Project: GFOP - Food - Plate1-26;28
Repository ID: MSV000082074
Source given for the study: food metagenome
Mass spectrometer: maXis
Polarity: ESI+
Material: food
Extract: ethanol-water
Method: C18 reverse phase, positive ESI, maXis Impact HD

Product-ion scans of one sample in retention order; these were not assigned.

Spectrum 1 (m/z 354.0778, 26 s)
{"mz_array": [136.0614,160.0774,164.9299,174.0137,175.0175,176.0654,177.0259,178.0087,203.0516,220.1201], "intensity_array": [12,9,5,100,5,36,10,4,10,6]}

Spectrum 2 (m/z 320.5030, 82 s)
{"mz_array": [110.0696,121.0267,136.0748,139.0388,144.0806,145.0842,156.0796,177.0538,229.0973,301.1180], "intensity_array": [22,9,46,8,100,7,14,13,8,22]}

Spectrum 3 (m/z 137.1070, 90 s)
{"mz_array": [94.0662,121.0724,122.0777,137.1075], "intensity_array": [5,6,5,100]}

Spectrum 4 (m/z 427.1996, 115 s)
{"mz_array": [145.0286,175.0746,175.1113,177.0538,178.0563,187.1114,203.1061,247.1316,265.1435,343.1643], "intensity_array": [18,12,9,100,11,13,12,18,52,16]}

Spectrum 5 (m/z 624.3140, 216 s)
{"mz_array": [145.0483,163.0592,303.0478,477.9872,540.0026,592.3813,593.3843,616.7831,617.2855,622.0248], "intensity_array": [8,5,11,4,9,26,8,8,4,100]}

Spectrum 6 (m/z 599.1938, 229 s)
{"mz_array": [107.0478,129.1013,341.0986,353.0990,365.0990,383.1112,395.1115,407.1099,419.1122,431.1272], "intensity_array": [100,55,52,64,53,67,86,61,55,65]}

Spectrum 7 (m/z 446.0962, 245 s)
{"mz_array": [104.9821,113.0408,115.0568,118.9974,136.0605,137.0625,145.0129,240.0357,414.3345,430.3293], "intensity_array": [49,14,13,25,100,11,14,22,9,8]}

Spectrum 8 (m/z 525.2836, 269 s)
{"mz_array": [85.0281,97.0285,115.0380,127.0388,145.0486,163.0593,253.1942,271.2042,414.3350,415.3383], "intensity_array": [15,14,12,14,32,12,20,8,100,31]}

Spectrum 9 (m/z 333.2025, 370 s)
{"mz_array": [135.0448,149.0591,171.0436,188.0473,201.0527,202.0592,203.0685,231.0637,286.1444,333.2046], "intensity_array": [18,10,14,26,100,12,69,27,58,11]}

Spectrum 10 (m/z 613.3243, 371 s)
{"mz_array": [137.0586,182.1520,286.1424,287.1447,306.2074,308.1244,309.1267,328.1872,329.1896,333.2018], "intensity_array": [100,6,61,6,13,40,7,34,7,19]}

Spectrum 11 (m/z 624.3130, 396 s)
{"mz_array": [112.0749,199.0743,227.0691,228.0727,312.1580,313.1617,477.9875,540.0039,558.0137,622.0261], "intensity_array": [8,4,31,5,55,10,4,10,3,100]}

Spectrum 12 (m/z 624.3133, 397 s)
{"mz_array": [112.0754,169.0637,199.0746,227.0695,228.0723,312.1581,313.1613,540.0034,558.0143,622.0264], "intensity_array": [11,4,3,25,3,45,9,10,3,100]}

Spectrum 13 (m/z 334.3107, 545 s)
{"mz_array": [81.0710,121.0993,126.0907,154.1236,203.0468,334.3075], "intensity_array": [10,5,7,10,6,100]}

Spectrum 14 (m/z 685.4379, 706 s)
{"mz_array": [685.4368], "intensity_array": [100]}
